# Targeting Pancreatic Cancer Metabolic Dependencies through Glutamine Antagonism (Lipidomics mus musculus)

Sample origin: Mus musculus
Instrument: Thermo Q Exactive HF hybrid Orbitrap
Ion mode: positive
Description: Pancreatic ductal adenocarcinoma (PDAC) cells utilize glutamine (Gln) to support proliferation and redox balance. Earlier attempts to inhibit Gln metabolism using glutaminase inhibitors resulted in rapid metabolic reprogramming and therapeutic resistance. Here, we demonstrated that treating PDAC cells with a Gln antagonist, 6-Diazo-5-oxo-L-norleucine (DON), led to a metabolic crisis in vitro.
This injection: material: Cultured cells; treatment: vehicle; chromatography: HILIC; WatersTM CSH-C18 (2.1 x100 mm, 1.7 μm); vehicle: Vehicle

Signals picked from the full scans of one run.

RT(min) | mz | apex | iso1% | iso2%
12.60 | 857.586 | 1.3e4 | - | -
12.62 | 720.554 | 1.7e5 | 45 | -
12.62 | 812.550 | 1.4e5 | 49 | -
12.62 | 536.504 | 1.1e5 | 41 | -
12.62 | 743.547 | 5.9e4 | 43 | 11
12.62 | 825.540 | 5.6e4 | 40 | -
12.62 | 785.531 | 5.1e4 | 54 | 32
12.62 | 803.559 | 3.9e4 | 52 | -
12.62 | 742.536 | 2.7e4 | - | -
12.62 | 870.508 | 2.4e4 | 52 | 33
12.62 | 754.063 | 2.0e4 | 112 | -
12.62 | 770.061 | 1.9e4 | - | -
12.62 | 806.533 | 1.6e4 | - | -
12.64 | 558.486 | 1.2e5 | 38 | 9
12.64 | 518.493 | 8.9e4 | 30 | -
12.64 | 594.557 | 7.2e4 | 37 | -
12.64 | 809.574 | 3.5e4 | 38 | -
12.64 | 816.623 | 2.9e4 | - | -
12.64 | 802.557 | 1.8e4 | - | -
12.66 | 834.601 | 1.9e5 | 53 | 14
12.66 | 692.523 | 7.6e4 | 41 | 17
12.66 | 856.583 | 3.1e4 | - | -
12.66 | 577.519 | 2.1e4 | 54 | -
12.68 | 700.235 | 2.7e4 | 43 | 37
12.71 | 682.562 | 6.2e4 | 46 | -
12.71 | 780.590 | 6.1e4 | 48 | 21
12.71 | 738.528 | 4.7e4 | 38 | -
12.71 | 807.533 | 2.0e4 | 48 | -
12.71 | 520.509 | 1.9e4 | - | -
12.71 | 762.542 | 1.7e4 | 41 | -
12.71 | 719.460 | 1.5e4 | - | -
12.73 | 770.530 | 3.4e4 | 55 | -
12.75 | 748.549 | 1.2e5 | 43 | 8
12.75 | 697.478 | 2.3e4 | 44 | -
12.75 | 792.512 | 1.9e4 | 31 | -
12.77 | 740.559 | 4.2e4 | 41 | -
12.79 | 924.270 | 8.2e4 | 81 | 69
12.79 | 965.297 | 4.4e4 | 81 | 74
12.81 | 704.559 | 1.6e5 | 40 | 10
12.81 | 792.611 | 1.3e5 | 49 | 12
12.81 | 712.489 | 5.1e4 | 44 | -
12.81 | 782.556 | 4.7e4 | 20 | -
12.81 | 734.471 | 2.0e4 | 51 | -
12.81 | 923.488 | 1.5e4 | 64 | -
12.81 | 456.192 | 1.5e4 | - | -
12.84 | 866.532 | 4.3e4 | - | -
12.84 | 746.510 | 4.1e4 | 61 | -
12.84 | 736.586 | 2.4e4 | 39 | -
12.84 | 768.491 | 2.2e4 | 55 | -
12.84 | 814.593 | 2.0e4 | 63 | -
12.84 | 710.512 | 1.9e4 | 39 | -
12.84 | 806.605 | 1.7e4 | 52 | -
12.84 | 901.504 | 1.6e4 | - | -
12.86 | 838.510 | 3.5e4 | - | -
12.90 | 742.575 | 1.8e5 | 45 | -
12.90 | 816.590 | 6.6e4 | 49 | 19
12.90 | 355.149 | 1.9e4 | - | -
12.92 | 796.547 | 1.4e4 | 52 | -
12.94 | 718.539 | 8.1e4 | 43 | 11
12.94 | 774.565 | 4.3e4 | 41 | -
12.94 | 738.541 | 3.6e4 | 41 | -
12.94 | 723.494 | 2.9e4 | 49 | -
12.94 | 361.234 | 2.1e4 | - | -
12.94 | 603.535 | 1.8e4 | 46 | -
12.94 | 894.606 | 1.8e4 | - | -
12.94 | 745.476 | 1.7e4 | 51 | -
12.94 | 820.585 | 1.4e4 | - | -
12.97 | 762.505 | 1.1e5 | 40 | 11
12.97 | 784.487 | 5.4e4 | 45 | -
12.97 | 770.570 | 5.0e4 | 54 | -
12.97 | 869.464 | 1.8e4 | 56 | -
12.97 | 899.563 | 1.5e4 | - | -
12.99 | 674.513 | 2.2e4 | 35 | -
13.01 | 750.543 | 1.1e5 | 46 | 19
13.01 | 818.627 | 3.8e4 | 50 | -
13.01 | 794.507 | 1.3e4 | - | -
13.03 | 712.526 | 1.1e5 | 39 | -
13.03 | 739.573 | 4.4e4 | 39 | -
13.03 | 748.576 | 3.0e4 | 19 | -
13.03 | 558.486 | 2.9e4 | 43 | -
13.03 | 766.574 | 2.5e4 | 53 | -
13.03 | 772.525 | 2.4e4 | 60 | -
13.05 | 717.591 | 1.7e5 | 44 | 13
13.05 | 730.575 | 1.1e5 | 56 | 13
13.05 | 842.626 | 6.2e4 | 50 | -
13.05 | 932.623 | 4.0e4 | 59 | -
13.05 | 937.578 | 2.1e4 | 51 | -
13.05 | 536.504 | 2.0e4 | - | -
13.05 | 594.557 | 1.9e4 | - | -
13.05 | 655.566 | 1.7e4 | 47 | -
13.05 | 518.493 | 1.7e4 | - | -
13.07 | 806.567 | 1.8e5 | 53 | 12
13.07 | 768.590 | 1.5e5 | 52 | 15
13.07 | 760.487 | 1.3e5 | 42 | -
13.07 | 731.606 | 1.6e4 | - | -
13.07 | 1053.494 | 1.6e4 | - | -
13.07 | 858.454 | 1.4e4 | - | -
13.09 | 1018.521 | 6.1e4 | 57 | -
13.09 | 891.545 | 4.3e4 | 49 | -
13.09 | 927.528 | 4.0e4 | 45 | -
